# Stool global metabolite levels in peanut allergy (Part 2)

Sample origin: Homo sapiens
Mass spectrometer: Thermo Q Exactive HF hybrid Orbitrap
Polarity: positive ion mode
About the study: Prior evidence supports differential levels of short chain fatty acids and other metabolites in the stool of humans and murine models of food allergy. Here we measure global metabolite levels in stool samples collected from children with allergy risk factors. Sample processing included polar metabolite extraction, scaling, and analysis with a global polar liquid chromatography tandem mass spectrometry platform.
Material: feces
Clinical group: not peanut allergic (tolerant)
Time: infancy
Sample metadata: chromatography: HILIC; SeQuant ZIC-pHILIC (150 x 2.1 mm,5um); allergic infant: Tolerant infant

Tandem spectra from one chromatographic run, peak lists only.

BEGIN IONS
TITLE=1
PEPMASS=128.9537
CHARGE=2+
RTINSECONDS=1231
61.9746 2
62.9827 19
70.6934 2
72.8635 2
75.9969 2
77.9391 2
79.3364 2
79.3517 2
79.3957 2
128.9538 100
END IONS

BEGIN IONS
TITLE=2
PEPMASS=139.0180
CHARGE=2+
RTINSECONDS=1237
56.9658 100
72.8463 21
72.8655 25
75.9962 23
76.0010 22
79.2390 20
79.3378 27
82.9050 23
96.2273 22
107.8801 23
END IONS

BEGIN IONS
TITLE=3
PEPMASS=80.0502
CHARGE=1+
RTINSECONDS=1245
53.0395 1
80.0502 100
END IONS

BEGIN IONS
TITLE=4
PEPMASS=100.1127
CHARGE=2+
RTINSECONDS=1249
55.0551 50
56.0505 2
72.6405 2
79.1152 2
79.1201 2
79.1410 2
82.7000 2
83.0862 100
86.4478 2
100.1126 30
END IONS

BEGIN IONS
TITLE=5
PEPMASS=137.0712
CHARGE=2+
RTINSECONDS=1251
58.9367 1
72.7464 1
75.8535 1
79.2136 1
82.7703 1
92.0501 4
94.0658 19
96.0448 3
110.0606 5
137.0711 100
END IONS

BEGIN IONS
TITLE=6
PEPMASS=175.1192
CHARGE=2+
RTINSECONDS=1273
60.0565 31
70.0659 82
72.0816 4
116.0709 30
130.0976 11
153.8078 1
157.1087 2
158.0927 14
159.0657 1
175.1191 100
END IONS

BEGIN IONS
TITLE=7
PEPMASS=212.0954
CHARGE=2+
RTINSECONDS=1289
58.0661 6
59.0501 1
72.0816 4
88.0764 1
90.0922 3
123.0116 3
168.0691 1
212.0953 100
END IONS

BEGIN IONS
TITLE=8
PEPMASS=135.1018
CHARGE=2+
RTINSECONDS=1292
72.2905 23
73.0657 100
75.3996 23
75.4224 26
78.7327 27
78.7780 23
82.2719 22
86.3627 24
90.0984 23
107.8794 22
END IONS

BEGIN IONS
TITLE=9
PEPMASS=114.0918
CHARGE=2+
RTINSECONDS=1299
66.8781 1
69.0707 5
72.5301 1
72.5622 1
75.6846 1
79.0080 1
79.0550 7
96.0812 5
97.0654 1
114.0917 100
END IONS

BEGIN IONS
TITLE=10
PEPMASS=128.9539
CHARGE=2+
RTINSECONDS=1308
62.9826 19
75.0308 2
75.0673 2
77.9384 2
78.3275 2
78.3731 2
81.7875 2
81.8464 2
121.7814 2
128.9537 100
END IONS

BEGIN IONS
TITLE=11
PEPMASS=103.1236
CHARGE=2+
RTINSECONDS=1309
69.0709 10
72.4092 3
75.4460 3
75.5201 3
78.7307 3
78.7542 2
78.8219 3
78.8427 2
86.0971 100
107.8641 2
END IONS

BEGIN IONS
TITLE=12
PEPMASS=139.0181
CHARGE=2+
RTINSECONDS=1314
56.9658 100
72.5746 21
75.6951 18
77.9367 18
79.0258 21
82.6310 18
86.3600 28
121.7770 21
131.8113 24
153.7483 22
END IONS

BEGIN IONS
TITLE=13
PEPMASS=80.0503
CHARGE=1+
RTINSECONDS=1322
53.0395 1
80.0502 100
END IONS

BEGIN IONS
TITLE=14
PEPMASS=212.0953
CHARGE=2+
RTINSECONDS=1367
58.0660 5
59.0500 1
72.0816 4
88.0761 1
90.0919 3
123.0113 3
168.0685 1
212.0952 100
END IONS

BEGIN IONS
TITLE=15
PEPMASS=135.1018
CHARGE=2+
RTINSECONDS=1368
70.6913 32
72.5187 26
72.7100 30
73.0655 100
75.8143 26
78.9569 27
79.1743 30
86.3568 32
89.0606 27
107.8706 32
END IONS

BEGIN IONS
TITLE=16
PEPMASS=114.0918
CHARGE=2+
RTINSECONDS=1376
55.0551 1
69.0706 4
72.6808 1
75.6969 1
75.7484 1
78.9601 1
79.0548 9
96.0816 6
97.0654 1
114.0917 100
END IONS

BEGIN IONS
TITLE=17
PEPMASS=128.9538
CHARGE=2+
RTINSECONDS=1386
62.9826 24
74.9630 2
78.2328 2
78.2813 2
78.4983 2
85.5596 2
96.2108 2
121.7675 2
128.9536 100
132.1586 2
END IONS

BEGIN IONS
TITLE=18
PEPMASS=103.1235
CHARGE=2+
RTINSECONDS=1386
54.1219 2
69.0710 6
69.4109 2
75.4380 2
75.4425 2
78.7297 2
82.1346 2
86.0971 100
107.8674 2
121.7756 2
END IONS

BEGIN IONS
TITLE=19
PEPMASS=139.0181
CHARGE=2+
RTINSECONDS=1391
54.1246 23
56.9657 100
64.3519 20
72.6688 24
72.7090 19
75.8373 20
79.1429 30
94.6908 20
96.2230 24
107.8710 22
END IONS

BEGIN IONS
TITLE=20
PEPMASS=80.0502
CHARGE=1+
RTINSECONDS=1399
53.0395 2
80.0502 100
END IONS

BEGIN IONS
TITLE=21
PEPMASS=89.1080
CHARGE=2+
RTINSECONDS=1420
69.6504 1
72.0454 2
72.0816 100
END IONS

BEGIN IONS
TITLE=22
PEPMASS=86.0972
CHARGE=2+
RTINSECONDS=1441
61.7097 1
64.2485 1
66.9435 1
69.0706 6
69.6007 1
78.9708 1
82.4461 1
82.6246 1
86.0971 100
96.2145 1
END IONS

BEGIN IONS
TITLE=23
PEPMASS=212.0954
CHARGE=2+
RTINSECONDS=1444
58.0661 5
59.0500 1
72.0816 4
88.0765 2
90.0920 3
123.0115 3
153.8717 1
168.0689 1
212.0953 100
END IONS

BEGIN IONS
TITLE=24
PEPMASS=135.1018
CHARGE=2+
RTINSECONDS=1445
72.6058 20
73.0657 100
75.7874 24
79.1036 28
79.1378 19
79.1951 30
79.2150 22
86.3959 18
121.7864 23
131.9217 21
END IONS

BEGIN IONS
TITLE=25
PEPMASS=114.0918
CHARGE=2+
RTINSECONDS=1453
69.0706 6
72.6015 1
72.6115 1
75.7229 2
79.0132 1
79.0503 2
79.0551 6
96.0814 4
107.8756 1
114.0918 100
END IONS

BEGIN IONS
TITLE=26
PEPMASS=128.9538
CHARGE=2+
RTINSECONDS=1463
62.9825 20
77.7530 2
78.1126 2
78.1285 3
78.1508 2
81.6205 2
81.6619 2
86.3501 2
108.5588 2
128.9537 100
END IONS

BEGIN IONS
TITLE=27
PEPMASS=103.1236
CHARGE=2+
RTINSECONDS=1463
69.0708 6
69.2664 2
72.1802 2
75.2868 2
75.4041 2
78.5928 2
82.1226 2
85.8949 2
86.0971 100
107.8703 3
END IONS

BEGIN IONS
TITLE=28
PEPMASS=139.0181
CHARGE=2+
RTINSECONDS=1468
56.9659 100
72.6986 29
75.8216 26
75.8267 29
79.1559 35
79.1611 52
79.1902 25
86.5127 25
86.5195 24
99.6448 25
END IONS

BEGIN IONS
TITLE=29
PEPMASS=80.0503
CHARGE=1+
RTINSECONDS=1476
53.0395 1
80.0502 100
END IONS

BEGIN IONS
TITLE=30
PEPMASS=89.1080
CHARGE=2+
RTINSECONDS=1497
72.0452 2
72.0816 100
END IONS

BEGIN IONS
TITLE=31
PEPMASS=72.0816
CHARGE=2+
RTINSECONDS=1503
55.0552 1
69.5747 1
72.0816 100
75.6345 1
75.6451 1
82.5049 1
END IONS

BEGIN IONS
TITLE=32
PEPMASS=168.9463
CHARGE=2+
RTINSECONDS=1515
70.6950 2
72.5839 2
75.9312 2
79.0978 1
86.3617 2
107.8773 2
121.7843 2
128.9538 100
152.0710 3
154.0734 2
END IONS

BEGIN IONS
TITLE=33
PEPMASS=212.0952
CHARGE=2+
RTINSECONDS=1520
58.0660 5
59.0501 1
72.0815 5
79.1665 1
88.0764 2
90.0919 2
123.0112 4
168.0686 1
212.0953 100
END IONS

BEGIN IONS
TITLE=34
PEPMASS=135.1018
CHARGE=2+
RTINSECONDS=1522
73.0658 100
75.7505 22
75.7552 27
79.0821 29
79.0930 29
79.1053 28
79.1457 25
86.4349 26
86.4564 22
121.7847 22
END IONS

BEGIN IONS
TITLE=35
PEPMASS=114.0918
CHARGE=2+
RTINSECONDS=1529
69.0708 7
75.7209 1
77.9451 2
79.0550 8
79.1416 1
86.3645 1
86.4234 1
96.0814 7
97.0656 1
114.0918 100
END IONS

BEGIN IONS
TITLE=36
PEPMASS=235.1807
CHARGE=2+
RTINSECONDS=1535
58.0661 6
86.0971 100
235.1807 49
END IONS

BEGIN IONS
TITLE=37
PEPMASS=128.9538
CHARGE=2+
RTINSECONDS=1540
61.9749 1
62.9826 22
64.4178 1
70.6995 1
75.1376 1
78.4187 1
78.4423 1
86.3648 1
98.7908 1
128.9538 100
END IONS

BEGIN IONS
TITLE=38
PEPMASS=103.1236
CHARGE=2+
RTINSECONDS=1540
65.5052 2
69.0708 8
72.4284 2
72.4750 2
75.4207 2
77.7878 2
78.8689 2
78.9376 2
86.0972 100
94.4281 2
END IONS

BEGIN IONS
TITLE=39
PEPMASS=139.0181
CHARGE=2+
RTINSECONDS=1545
56.9659 100
72.6780 29
72.7112 28
72.7646 28
75.8036 27
79.1358 26
82.6771 26
86.3590 27
86.4886 29
107.8728 35
END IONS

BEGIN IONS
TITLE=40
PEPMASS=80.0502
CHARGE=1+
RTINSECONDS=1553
53.0395 2
80.0503 100
END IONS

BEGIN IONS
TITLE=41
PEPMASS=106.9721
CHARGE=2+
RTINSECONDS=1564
54.1248 12
62.9826 100
64.4319 11
67.0349 11
69.7954 12
72.7336 11
75.8618 10
79.2158 10
86.5098 10
99.6594 11
END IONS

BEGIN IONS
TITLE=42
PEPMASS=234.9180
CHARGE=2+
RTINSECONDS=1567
58.0659 3
62.9826 4
86.0971 46
128.9538 100
END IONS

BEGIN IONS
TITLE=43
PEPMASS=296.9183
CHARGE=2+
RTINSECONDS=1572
62.9827 5
78.5328 2
78.5431 2
85.9083 2
86.3590 2
89.9523 2
107.8743 2
128.9538 100
234.9180 50
252.9273 2
END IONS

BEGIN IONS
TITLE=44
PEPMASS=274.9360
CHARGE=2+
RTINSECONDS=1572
62.9827 4
128.9538 100
168.9462 12
234.0771 1
234.9180 6
END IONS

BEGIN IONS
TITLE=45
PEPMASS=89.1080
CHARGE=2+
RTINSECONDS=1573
72.0452 2
72.0816 100
END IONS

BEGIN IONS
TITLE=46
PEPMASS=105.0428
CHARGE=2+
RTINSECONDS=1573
56.4071 57
61.7799 63
67.9175 59
77.9369 100
78.9243 71
79.0126 66
82.4694 71
107.8707 79
END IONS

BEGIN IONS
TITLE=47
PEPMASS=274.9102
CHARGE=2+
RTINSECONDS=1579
62.9826 4
128.9538 100
168.9461 11
234.0771 1
234.9181 8
274.9105 10
END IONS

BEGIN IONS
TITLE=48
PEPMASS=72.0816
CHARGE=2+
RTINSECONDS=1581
55.0551 1
72.0816 100
END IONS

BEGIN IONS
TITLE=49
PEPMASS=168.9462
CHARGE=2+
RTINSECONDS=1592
62.9826 5
128.9538 100
END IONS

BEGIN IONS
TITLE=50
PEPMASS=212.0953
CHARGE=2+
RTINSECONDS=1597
58.0660 6
72.0815 4
75.7122 1
79.0382 1
88.0764 1
90.0920 3
123.0113 4
168.0688 1
212.0954 100
END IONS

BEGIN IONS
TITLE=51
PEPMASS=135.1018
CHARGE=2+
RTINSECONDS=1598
54.1230 24
72.7106 25
73.0656 100
82.7609 21
86.3562 21
86.5626 31
86.6883 23
100.0638 23
104.9074 21
154.0807 24
END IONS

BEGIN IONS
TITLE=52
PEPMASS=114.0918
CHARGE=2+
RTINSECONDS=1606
69.0708 6
69.7384 1
72.7236 2
75.7974 1
79.0203 1
79.0550 9
82.6862 1
86.5229 1
96.0812 6
114.0918 100
END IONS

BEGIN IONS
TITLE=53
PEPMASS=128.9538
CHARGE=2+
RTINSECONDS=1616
61.9748 2
62.9826 21
72.6215 1
75.8500 1
79.1469 1
79.1848 1
86.3554 1
86.3605 1
107.8746 1
128.9537 100
END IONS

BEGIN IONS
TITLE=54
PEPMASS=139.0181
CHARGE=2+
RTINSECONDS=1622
56.9657 100
72.6592 23
72.6736 27
72.6999 24
75.7989 25
79.1011 24
79.1135 38
79.1302 29
79.1600 24
107.8748 23
END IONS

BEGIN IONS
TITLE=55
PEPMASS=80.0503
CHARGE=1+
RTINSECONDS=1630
53.0395 2
80.0503 100
END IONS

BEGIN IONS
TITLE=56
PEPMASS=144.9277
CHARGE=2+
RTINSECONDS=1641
62.9299 41
72.5892 7
77.9369 8
79.0372 7
79.1610 6
94.8714 6
107.8695 7
121.9664 100
144.9277 90
153.9666 7
END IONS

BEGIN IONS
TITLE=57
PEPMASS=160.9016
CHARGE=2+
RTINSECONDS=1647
64.4100 2
72.4951 2
78.8345 2
78.8788 2
82.3768 2
86.3534 2
96.2179 2
109.7365 2
131.9158 2
160.9015 100
END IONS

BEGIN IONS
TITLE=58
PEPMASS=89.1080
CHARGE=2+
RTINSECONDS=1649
72.0453 1
72.0816 100
END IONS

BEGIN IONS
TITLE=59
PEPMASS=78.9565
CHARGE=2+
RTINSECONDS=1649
63.9989 17
69.3901 18
69.4225 19
72.3062 23
72.3903 17
72.4291 18
78.9564 100
86.1774 17
86.3630 16
90.0683 16
END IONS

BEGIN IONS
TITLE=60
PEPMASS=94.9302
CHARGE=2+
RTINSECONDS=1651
54.1214 3
69.8153 2
75.7866 2
75.8199 2
75.8293 3
75.8548 3
75.8598 2
77.9346 3
94.9302 100
99.6941 2
END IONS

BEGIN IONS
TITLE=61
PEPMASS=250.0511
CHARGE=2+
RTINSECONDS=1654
54.1256 3
69.8924 4
79.2922 4
82.8747 4
82.8996 4
86.3588 3
96.2225 4
154.2443 5
160.9673 43
250.0511 100
END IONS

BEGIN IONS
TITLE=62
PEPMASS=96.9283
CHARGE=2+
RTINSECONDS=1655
58.9310 7
64.4107 8
69.9166 8
72.6896 9
72.8627 8
75.9867 8
79.1144 8
86.5922 8
96.9283 100
107.8717 7
END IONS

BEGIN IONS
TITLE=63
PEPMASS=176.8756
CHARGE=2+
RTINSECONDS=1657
79.4267 1
82.9311 1
149.0239 1
176.8756 100
END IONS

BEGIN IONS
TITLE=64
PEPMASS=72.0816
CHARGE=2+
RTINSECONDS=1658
69.7849 1
72.0816 100
END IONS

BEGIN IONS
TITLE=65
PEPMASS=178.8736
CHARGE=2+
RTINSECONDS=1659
75.3683 1
78.6420 2
78.6594 1
78.6812 1
78.6929 2
78.7122 1
82.1942 2
107.8653 1
132.5161 1
178.8736 100
END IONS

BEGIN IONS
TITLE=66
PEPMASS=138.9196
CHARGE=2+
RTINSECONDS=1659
56.9656 54
75.7257 45
79.0553 41
82.4174 37
82.6049 38
86.3538 38
86.4045 38
90.4726 38
94.9305 100
107.8701 45
END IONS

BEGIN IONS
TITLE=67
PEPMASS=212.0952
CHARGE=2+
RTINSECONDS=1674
58.0660 6
59.0500 1
72.0816 4
79.3477 1
86.7236 1
88.0764 1
90.0920 3
123.0111 3
168.0692 1
212.0952 100
END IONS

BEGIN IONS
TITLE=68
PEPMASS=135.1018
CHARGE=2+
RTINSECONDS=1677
69.7265 18
72.7056 21
73.0657 100
77.9402 18
77.9464 17
78.9531 20
79.1672 18
86.2919 21
132.0829 19
154.0681 20
END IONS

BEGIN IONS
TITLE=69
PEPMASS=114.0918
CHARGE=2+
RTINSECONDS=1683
69.0708 5
72.7173 2
75.8881 1
75.9885 1
77.9392 1
79.0549 8
79.1772 1
96.0815 4
107.8730 2
114.0918 100
END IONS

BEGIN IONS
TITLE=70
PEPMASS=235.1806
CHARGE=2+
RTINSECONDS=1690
58.0661 7
86.0971 100
235.1807 47
END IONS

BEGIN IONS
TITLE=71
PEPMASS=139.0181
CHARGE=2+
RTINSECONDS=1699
56.9657 100
69.8186 19
72.7354 19
72.7572 20
79.2320 21
86.3600 30
86.6245 19
95.0634 19
95.0772 24
159.0594 19
END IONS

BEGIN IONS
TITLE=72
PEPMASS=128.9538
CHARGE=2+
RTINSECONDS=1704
58.9358 5
62.9826 23
72.7351 4
72.7650 4
75.8926 4
75.9441 4
77.9433 3
79.3107 4
82.7906 3
128.9538 100
END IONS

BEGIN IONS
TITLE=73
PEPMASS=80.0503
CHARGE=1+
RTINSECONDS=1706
53.0395 2
80.0503 100
END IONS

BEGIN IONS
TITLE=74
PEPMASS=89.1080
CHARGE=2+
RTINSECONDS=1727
72.0816 100
END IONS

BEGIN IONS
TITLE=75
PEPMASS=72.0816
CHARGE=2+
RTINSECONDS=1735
72.0816 100
END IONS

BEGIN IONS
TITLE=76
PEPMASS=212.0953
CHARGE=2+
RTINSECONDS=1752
58.0660 6
59.0500 1
72.0816 5
88.0761 2
90.0919 3
123.0114 3
168.0689 1
212.0953 100
END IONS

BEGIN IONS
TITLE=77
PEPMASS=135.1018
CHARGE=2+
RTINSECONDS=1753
73.0655 100
75.8101 20
75.8406 22
77.9373 23
79.1663 24
79.2373 20
86.5239 22
107.8730 25
131.9831 24
153.9452 26
END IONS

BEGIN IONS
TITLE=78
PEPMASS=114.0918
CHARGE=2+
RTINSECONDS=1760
69.0706 5
69.7361 1
72.6686 1
72.7180 1
75.7952 2
75.8300 2
77.9393 1
79.0549 6
96.0813 5
114.0917 100
END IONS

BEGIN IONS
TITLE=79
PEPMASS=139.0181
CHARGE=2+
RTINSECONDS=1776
56.9659 100
69.8281 22
72.7651 23
72.7690 24
72.7736 22
75.8176 22
77.9367 25
79.2325 29
79.2430 25
82.7948 30
END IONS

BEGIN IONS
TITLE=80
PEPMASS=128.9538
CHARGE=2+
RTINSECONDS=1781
61.9750 2
62.9827 21
64.4177 2
70.6994 2
72.8689 2
72.8738 2
75.8873 2
79.1446 2
86.7066 2
128.9538 100
END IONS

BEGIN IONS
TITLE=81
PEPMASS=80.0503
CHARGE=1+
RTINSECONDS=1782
53.0395 2
80.0503 100
END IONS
